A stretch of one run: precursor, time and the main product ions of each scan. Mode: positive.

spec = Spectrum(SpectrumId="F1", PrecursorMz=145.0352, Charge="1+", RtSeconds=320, mz=np.array([122.0192, 121.9661, 118.0651, 97.0076, 145.0352, 81.0144, 62.9294, 84.9597, 104.0085, 90.0196, 103.9556, 117.0697, 100.0214]), intensity=np.array([100, 21, 10, 7, 7, 5, 4, 3, 3, 3, 3, 2, 2]))

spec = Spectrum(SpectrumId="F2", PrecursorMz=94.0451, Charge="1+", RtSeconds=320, mz=np.array([71.0294, 80.0345, 72.0279, 62.0241, 53.9980, 54.0343, 67.0545]), intensity=np.array([100, 18, 6, 4, 4, 4, 3]))

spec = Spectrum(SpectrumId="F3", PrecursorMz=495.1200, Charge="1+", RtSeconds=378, mz=np.array([185.0377, 257.0411, 231.0258, 205.0972, 309.0712, 121.0285, 229.0978, 102.0375, 112.0217, 275.0842, 114.0368, 70.0654, 143.0641, 208.0431, 72.0810, 84.0806, 333.7102, 101.9650, 150.0827]), intensity=np.array([100, 44, 41, 19, 13, 7, 7, 7, 6, 6, 5, 5, 4, 4, 4, 4, 4, 3, 3]))

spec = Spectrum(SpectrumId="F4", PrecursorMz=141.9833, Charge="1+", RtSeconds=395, mz=np.array([79.0181, 88.0232, 70.0129, 118.9674, 56.9653, 102.0338]), intensity=np.array([100, 46, 20, 8, 8, 2]))

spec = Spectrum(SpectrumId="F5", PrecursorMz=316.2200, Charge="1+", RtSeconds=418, mz=np.array([316.2240, 270.9075, 59.0503, 71.0852, 57.0423]), intensity=np.array([100, 12, 6, 5, 5]))

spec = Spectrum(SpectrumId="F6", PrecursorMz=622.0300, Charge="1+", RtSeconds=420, mz=np.array([622.0272, 393.9712, 125.9917, 247.9336, 289.9428, 204.9747, 245.9367, 455.9885, 540.0114, 287.9461, 518.6552, 274.9318, 247.2263, 543.2875, 406.9026, 517.7972, 99.9949, 176.7916, 80.9874, 79.9676]), intensity=np.array([100, 30, 23, 14, 14, 9, 9, 8, 8, 7, 7, 7, 7, 6, 6, 6, 5, 5, 5, 5]))

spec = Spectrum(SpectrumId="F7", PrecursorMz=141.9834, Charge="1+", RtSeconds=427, mz=np.array([79.0180, 88.0232, 70.0129, 118.9673, 56.9653, 102.0339]), intensity=np.array([100, 44, 21, 10, 8, 3]))

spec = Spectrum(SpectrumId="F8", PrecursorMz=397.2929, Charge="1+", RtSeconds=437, mz=np.array([397.2927, 357.1491, 123.9874, 111.8866]), intensity=np.array([100, 17, 2, 2]))

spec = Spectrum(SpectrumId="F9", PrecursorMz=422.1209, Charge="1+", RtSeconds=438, mz=np.array([160.0428, 186.0585, 203.0816, 220.0450, 229.0980, 115.0654, 138.1427, 131.0638, 366.9722, 112.1046, 68.8903]), intensity=np.array([100, 86, 52, 7, 6, 6, 5, 5, 5, 4, 4]))

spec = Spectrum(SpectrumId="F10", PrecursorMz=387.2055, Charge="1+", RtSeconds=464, mz=np.array([285.1729, 303.1835, 341.1999, 304.1864, 387.2059, 190.0107, 260.1841, 90.0119, 53.0420, 50.0427]), intensity=np.array([100, 87, 24, 7, 7, 5, 5, 4, 4, 4]))

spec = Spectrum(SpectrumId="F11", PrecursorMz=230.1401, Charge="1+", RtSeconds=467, mz=np.array([230.1415, 148.0867, 189.1136, 99.0253, 70.0656]), intensity=np.array([100, 15, 15, 6, 6]))

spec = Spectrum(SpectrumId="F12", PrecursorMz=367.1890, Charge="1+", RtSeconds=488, mz=np.array([303.1459, 321.1567, 189.0053, 173.0108, 174.9899, 116.9718, 177.0058, 158.9949, 116.9843, 145.0160, 187.0264, 157.0159, 191.0214, 344.1732, 131.0001, 181.0519, 185.0106, 339.1677, 285.1359, 326.1634, 203.0212, 170.9951, 217.0370, 143.0003, 304.1497, 140.0005, 213.0422, 199.0266]), intensity=np.array([100, 73, 65, 64, 63, 48, 38, 36, 25, 21, 19, 19, 18, 17, 17, 17, 17, 16, 16, 13, 12, 12, 11, 6, 6, 6, 6, 6]))

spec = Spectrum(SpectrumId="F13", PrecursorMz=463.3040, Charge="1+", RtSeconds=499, mz=np.array([463.3034, 319.2258, 238.8770, 129.9462, 154.8902, 53.9686]), intensity=np.array([100, 14, 7, 7, 6, 5]))

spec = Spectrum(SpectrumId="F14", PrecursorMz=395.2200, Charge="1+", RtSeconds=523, mz=np.array([331.1771, 189.0056, 174.9900, 173.0105, 349.1881, 158.9949, 116.9719, 313.1664, 177.0057, 145.0154, 203.0208, 185.0108, 116.9841, 187.0269, 354.1944, 130.9999, 209.0835, 181.0518, 170.9952, 167.0363, 199.0258, 367.1989, 195.0682, 191.0213, 372.2046, 157.0155, 332.1812, 185.0471]), intensity=np.array([100, 75, 70, 59, 55, 38, 38, 35, 28, 26, 26, 25, 23, 23, 21, 17, 17, 16, 15, 14, 13, 12, 12, 12, 11, 10, 9, 6]))

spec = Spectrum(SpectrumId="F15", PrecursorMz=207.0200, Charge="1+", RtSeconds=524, mz=np.array([115.9640, 133.9745, 184.0015, 156.9906, 165.9908, 84.9597, 165.1134, 116.9723, 148.0869]), intensity=np.array([100, 34, 14, 10, 7, 4, 4, 4, 2]))

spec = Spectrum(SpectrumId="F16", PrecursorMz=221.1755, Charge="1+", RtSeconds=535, mz=np.array([156.9693, 138.9587, 113.9633, 179.9857, 72.9371, 162.1021, 131.9745, 162.0662, 157.9323, 179.1291, 157.9733, 163.0987, 163.0863, 180.1123, 90.9478, 139.9629, 174.9805, 175.9615, 155.9341, 204.0759, 145.9413, 161.0836, 153.9795]), intensity=np.array([100, 35, 24, 11, 9, 6, 6, 5, 5, 5, 4, 4, 4, 4, 4, 4, 4, 3, 3, 3, 3, 3, 3]))

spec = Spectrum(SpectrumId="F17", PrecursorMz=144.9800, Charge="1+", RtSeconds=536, mz=np.array([121.9661, 62.9294, 103.9555, 144.9821]), intensity=np.array([100, 17, 13, 12]))

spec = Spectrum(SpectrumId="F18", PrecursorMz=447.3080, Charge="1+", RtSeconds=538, mz=np.array([447.3067, 406.3282, 360.3239, 343.1919, 91.0571, 73.0471, 361.2029, 167.0549]), intensity=np.array([100, 17, 8, 4, 3, 3, 3, 2]))

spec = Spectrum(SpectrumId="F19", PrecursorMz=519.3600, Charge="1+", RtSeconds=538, mz=np.array([519.3654, 319.2242, 80.9475, 393.4137, 201.1487, 375.2534, 176.9429, 61.8969]), intensity=np.array([100, 14, 8, 8, 7, 7, 6, 5]))

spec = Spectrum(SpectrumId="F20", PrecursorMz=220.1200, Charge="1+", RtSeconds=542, mz=np.array([156.9694, 155.9333, 138.9588, 137.9227, 113.9636, 179.9856, 178.9495, 72.9374, 178.1339, 179.0929, 90.9474, 173.9437, 220.1236, 177.1137, 178.1092, 178.0957, 136.0868, 203.0937, 174.9801, 131.9745, 137.1077, 162.1023, 124.0867, 161.1076, 133.0762, 160.0861, 114.9589, 64.0295]), intensity=np.array([100, 62, 42, 35, 24, 18, 14, 12, 11, 7, 6, 6, 6, 6, 5, 5, 5, 5, 5, 5, 4, 4, 3, 3, 3, 3, 3, 3]))

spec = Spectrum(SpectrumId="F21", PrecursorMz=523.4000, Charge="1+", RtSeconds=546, mz=np.array([523.3976, 220.0610, 189.8805, 57.0706, 51.9934, 75.0812, 51.0033]), intensity=np.array([100, 5, 5, 4, 4, 4, 4]))

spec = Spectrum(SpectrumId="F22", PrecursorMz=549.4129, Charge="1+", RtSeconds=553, mz=np.array([549.4118, 123.0340, 133.9556, 104.1307, 95.0792]), intensity=np.array([100, 4, 4, 4, 4]))

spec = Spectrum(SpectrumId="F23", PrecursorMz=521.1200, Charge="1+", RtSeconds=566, mz=np.array([299.0611, 223.0637, 225.0429, 167.0555, 227.0221, 300.0619, 91.0574, 281.0504, 149.0450, 224.0645, 264.2681, 73.0470, 226.0430, 283.0296, 344.9764, 239.0945, 418.9939]), intensity=np.array([100, 74, 63, 14, 13, 13, 12, 10, 8, 8, 7, 6, 5, 5, 4, 3, 3]))

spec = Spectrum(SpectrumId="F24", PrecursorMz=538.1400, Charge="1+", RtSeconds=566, mz=np.array([299.0611, 223.0638, 225.0431, 282.2781, 300.0617, 167.0555, 281.0511, 91.0572, 227.0220, 224.0642, 281.2944, 297.0803, 299.0261, 283.2815, 73.0471, 149.0449, 226.0423, 344.9772, 415.0359]), intensity=np.array([100, 85, 52, 24, 14, 11, 11, 8, 7, 7, 4, 3, 3, 3, 3, 3, 3, 3, 2]))

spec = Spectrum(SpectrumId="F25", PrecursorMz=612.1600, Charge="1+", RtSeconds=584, mz=np.array([299.0610, 355.0698, 223.0637, 225.0428, 91.0573, 297.0820, 285.0087, 281.0504, 300.0622, 356.0697, 73.0471, 299.2199, 373.0792, 227.0226, 283.0302]), intensity=np.array([100, 38, 36, 27, 15, 14, 11, 11, 8, 8, 7, 5, 5, 4, 2]))

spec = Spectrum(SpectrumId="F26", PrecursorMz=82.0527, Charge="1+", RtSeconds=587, mz=np.array([67.0296, 54.0343, 82.0528]), intensity=np.array([100, 98, 81]))

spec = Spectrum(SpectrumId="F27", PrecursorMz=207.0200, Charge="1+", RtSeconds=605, mz=np.array([115.9640, 133.9746, 184.0015, 156.9906, 165.9909, 116.9725, 165.1135, 207.0175]), intensity=np.array([100, 32, 12, 10, 7, 4, 4, 3]))

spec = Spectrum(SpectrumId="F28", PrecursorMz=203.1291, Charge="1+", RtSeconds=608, mz=np.array([203.1309, 162.1024, 186.1029, 121.0758, 161.1079, 122.0712, 163.0980, 161.0822, 113.8862, 185.0697]), intensity=np.array([100, 33, 27, 10, 8, 7, 7, 7, 6, 5]))

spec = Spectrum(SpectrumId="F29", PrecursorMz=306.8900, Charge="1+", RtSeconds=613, mz=np.array([90.9767, 167.9944, 170.0305, 238.9060, 57.0706, 127.8256, 66.9687]), intensity=np.array([100, 22, 11, 9, 7, 6, 5]))

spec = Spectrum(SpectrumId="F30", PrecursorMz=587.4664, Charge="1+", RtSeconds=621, mz=np.array([587.4636, 546.4934, 418.2514, 474.3140, 368.7176, 85.0535, 53.9280]), intensity=np.array([100, 8, 8, 7, 7, 6, 5]))

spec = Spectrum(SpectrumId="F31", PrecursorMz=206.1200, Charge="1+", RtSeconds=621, mz=np.array([115.9640, 133.9745, 184.0016, 156.9908, 165.9910, 116.9717, 58.0655, 165.1136, 116.0526]), intensity=np.array([100, 29, 12, 8, 7, 4, 4, 3, 3]))

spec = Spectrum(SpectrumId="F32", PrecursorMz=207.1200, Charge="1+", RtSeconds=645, mz=np.array([115.9641, 133.9746, 184.0015, 156.9907, 165.1133, 165.9913, 207.1237, 116.9726, 166.0965, 148.0869]), intensity=np.array([100, 29, 11, 10, 7, 6, 4, 4, 3, 2]))

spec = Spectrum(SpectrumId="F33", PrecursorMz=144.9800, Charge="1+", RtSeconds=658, mz=np.array([121.9661, 62.9294, 144.9820, 103.9555, 120.9648]), intensity=np.array([100, 17, 13, 11, 3]))

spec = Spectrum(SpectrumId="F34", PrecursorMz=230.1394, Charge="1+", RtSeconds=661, mz=np.array([230.1429, 189.1133, 148.0871, 165.9628, 118.9491, 140.9648, 85.0668, 119.9566, 159.8673, 51.9454]), intensity=np.array([100, 24, 21, 14, 8, 6, 6, 6, 5, 4]))

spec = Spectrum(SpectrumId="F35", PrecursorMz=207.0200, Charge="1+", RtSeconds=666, mz=np.array([115.9641, 133.9746, 184.0015, 156.9908, 165.9908, 165.1135, 116.9725, 58.0655, 166.0976]), intensity=np.array([100, 28, 11, 9, 7, 6, 4, 2, 2]))

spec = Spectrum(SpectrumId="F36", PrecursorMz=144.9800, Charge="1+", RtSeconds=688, mz=np.array([121.9661, 62.9294, 103.9555, 144.9821]), intensity=np.array([100, 19, 14, 13]))

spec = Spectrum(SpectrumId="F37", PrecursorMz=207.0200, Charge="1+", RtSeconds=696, mz=np.array([115.9641, 133.9746, 184.0017, 156.9908, 165.9909, 165.1135, 116.9723, 58.0655, 207.0181, 138.9798, 148.0866, 166.0975, 83.0604]), intensity=np.array([100, 34, 14, 10, 8, 8, 5, 3, 3, 3, 2, 2, 2]))

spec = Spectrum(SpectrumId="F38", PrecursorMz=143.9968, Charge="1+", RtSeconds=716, mz=np.array([79.0179, 70.0128, 88.0231, 56.9652, 61.0076, 121.9660, 102.0337, 84.9597]), intensity=np.array([100, 46, 12, 12, 4, 4, 3, 3]))

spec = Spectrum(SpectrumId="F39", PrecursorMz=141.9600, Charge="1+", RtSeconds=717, mz=np.array([79.0179, 70.0128, 88.0231, 56.9652, 118.9673, 61.0076, 102.0337, 58.9609]), intensity=np.array([100, 32, 23, 8, 6, 3, 3, 3]))

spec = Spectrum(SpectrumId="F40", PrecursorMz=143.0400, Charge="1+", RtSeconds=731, mz=np.array([79.0180, 120.0236, 88.0232, 84.9598, 70.0128, 97.0076, 56.9652, 102.0130, 102.9702, 60.9581, 78.9971, 143.0400, 118.9675, 120.9806, 60.9868]), intensity=np.array([100, 91, 46, 35, 20, 18, 9, 8, 6, 6, 5, 4, 3, 2, 2]))

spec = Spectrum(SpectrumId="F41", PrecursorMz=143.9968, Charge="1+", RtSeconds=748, mz=np.array([84.9598, 122.0192, 120.0236, 102.9702, 97.0076, 79.0180, 120.9808, 121.9661, 88.0231, 102.0131, 78.9971, 56.9653]), intensity=np.array([100, 53, 51, 18, 14, 8, 6, 4, 4, 4, 3, 3]))

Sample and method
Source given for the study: food fermentation metagenome
MS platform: Q Exactive
Preparation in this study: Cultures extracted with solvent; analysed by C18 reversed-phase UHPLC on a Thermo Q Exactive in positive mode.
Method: C18 RP-UHPLC positive, Q Exactive
Dataset: cheese cultures - Jan 2018
Accession: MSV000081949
